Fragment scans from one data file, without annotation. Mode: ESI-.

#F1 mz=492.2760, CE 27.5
78.9592,1.000
97.0314,0.337
102.0689,0.308
152.9961,0.807
162.0690,0.444

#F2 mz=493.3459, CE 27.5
57.5150,0.463
60.6821,0.444
63.5379,0.476
69.5652,0.432
71.2122,1.000
74.1637,0.419
79.3115,0.479
86.8748,0.520
120.8762,0.482
127.6338,0.531
135.1646,0.495
268.4505,0.443

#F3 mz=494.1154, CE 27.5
59.0139,0.019
61.9883,1.000
93.0349,0.013
134.0377,0.016
137.0248,0.012
149.0611,0.022
150.0652,0.013
173.0462,0.010
337.0950,0.017
338.0984,0.026

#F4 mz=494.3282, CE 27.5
78.9590,0.702
87.0088,0.707
105.0793,0.457
123.0819,0.887
136.8501,0.596
152.9955,0.724
199.1498,0.659
220.0972,0.560
234.1956,0.623
267.2333,1.000

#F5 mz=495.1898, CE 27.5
59.0138,0.021
61.9884,0.029
69.0440,0.055
71.0140,0.029
85.0296,0.018
89.0246,0.016
96.9602,0.151
101.0245,0.020
253.1810,0.775
254.1844,0.057
333.1378,1.000
334.1419,0.068
375.1497,0.016
495.1908,0.744

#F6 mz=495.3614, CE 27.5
54.5249,0.417
63.8326,0.402
64.4090,0.401
66.8758,0.458
68.3722,0.406
70.8317,1.000
71.4938,0.378
115.2710,0.467
134.1149,0.451
264.4245,0.417
350.5276,0.502
352.3069,0.495
477.5023,0.529

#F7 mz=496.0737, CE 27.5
61.9883,0.397
68.9874,0.058
68.9914,0.368
151.0038,0.141
178.9986,0.076
227.0363,0.050
243.0297,0.072
255.0295,0.270
271.0249,0.573
272.0313,0.049
300.0276,1.000
301.0356,0.798
433.0777,0.970
434.0797,0.123

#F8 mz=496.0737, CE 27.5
61.9884,0.761
69.0178,0.192
120.9966,0.048
151.0040,0.176
178.9982,0.066
243.0297,0.118
255.0301,0.258
271.0252,0.526
272.0296,0.050
300.0277,0.820
301.0352,0.842
302.0394,0.056
433.0780,1.000
434.0823,0.067

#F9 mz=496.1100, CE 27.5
58.2062,0.014
61.9883,1.000
62.1989,0.017
69.3995,0.036
69.4035,0.076
129.8527,0.015
237.6415,0.018
361.2773,0.019

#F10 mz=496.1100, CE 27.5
61.9883,1.000
93.0347,0.126
94.0380,0.046
126.8751,0.010
137.0247,0.194
138.0282,0.085
273.3153,0.011
300.0491,0.010
397.8132,0.010

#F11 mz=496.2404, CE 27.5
61.9883,1.000

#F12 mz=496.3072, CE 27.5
63.0292,0.252
83.0505,0.365
111.0453,1.000
408.3584,0.263
441.6717,0.278
452.3477,0.510

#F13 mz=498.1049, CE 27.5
61.9883,1.000
121.0297,0.049
143.1084,0.010

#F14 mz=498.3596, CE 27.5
52.9142,0.363
70.8639,1.000
77.4532,0.350
78.5969,0.331
80.8349,0.341
158.9325,0.339
186.3548,0.354
214.2883,0.358

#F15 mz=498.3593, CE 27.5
52.4395,0.998
67.5717,0.708
71.3122,0.755
119.7611,1.000
260.7329,0.874
263.4187,0.985

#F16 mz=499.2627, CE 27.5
71.0888,0.570
82.9028,0.567
126.9044,0.587
127.1344,0.512
148.9953,0.463
168.9781,0.574
179.9549,0.696
270.0772,0.522
362.3838,0.584
455.3178,1.000

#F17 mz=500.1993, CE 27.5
61.9884,1.000

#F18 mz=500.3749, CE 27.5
91.0955,0.836
123.0234,0.730
143.1066,0.738
251.0252,1.000
468.1103,0.901

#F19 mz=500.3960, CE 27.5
58.5313,0.367
59.8335,0.315
70.5132,1.000
274.4503,0.299

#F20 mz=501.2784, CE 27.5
78.9592,0.508
96.9696,0.073
152.9959,1.000
168.9456,0.033
177.0448,0.033
373.8538,0.031
394.8990,0.030
433.2351,0.177

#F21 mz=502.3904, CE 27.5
74.4476,0.644
93.9449,0.620
127.5096,0.652
141.7549,1.000
177.3163,0.792
196.3512,0.704
318.4527,0.854
347.4296,0.675
450.6324,0.788

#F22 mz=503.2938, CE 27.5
69.0493,0.216
69.0525,1.000
87.0081,0.079
121.0298,0.663
474.2280,0.096

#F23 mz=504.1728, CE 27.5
61.9883,1.000
167.0351,0.011
181.0517,0.012
223.0621,0.013
265.0720,0.066
295.0825,0.039
325.0948,0.014
385.1159,0.011

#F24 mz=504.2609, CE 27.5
61.9883,1.000
66.0070,0.117
249.9761,0.133
475.5538,0.107

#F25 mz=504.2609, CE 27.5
57.0343,0.044
61.9883,1.000
71.0138,0.054
78.9590,0.091
119.1275,0.037
277.2165,0.203
278.2204,0.232
279.2242,0.403

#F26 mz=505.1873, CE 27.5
55.9959,0.010
57.0342,0.013
111.0813,0.020
121.0297,1.000
122.0326,0.023
205.2602,0.010
281.2465,0.013
391.2229,0.030
461.3014,0.013

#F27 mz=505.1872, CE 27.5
69.0651,0.038
71.0138,0.015
73.0295,0.016
78.9592,0.022
89.0246,0.021
121.0297,1.000
122.0328,0.023
152.9961,0.029
245.0430,0.028
277.2177,0.024
415.3224,0.014

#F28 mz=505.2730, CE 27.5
69.0359,0.046
101.8738,0.006
257.8196,0.006
441.0578,0.006
474.9620,0.006
505.2731,1.000

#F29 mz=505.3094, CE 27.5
69.1241,0.267
70.1958,1.000
74.1644,0.243
82.9412,0.255
107.5935,0.309
359.8349,0.329

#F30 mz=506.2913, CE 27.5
70.9274,0.242
78.9591,0.494
104.0016,0.274
121.0290,0.283
152.9957,0.656
245.0430,1.000
279.2323,0.591

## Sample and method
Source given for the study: Schisandra chinensis
Acquired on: Q Exactive
Project: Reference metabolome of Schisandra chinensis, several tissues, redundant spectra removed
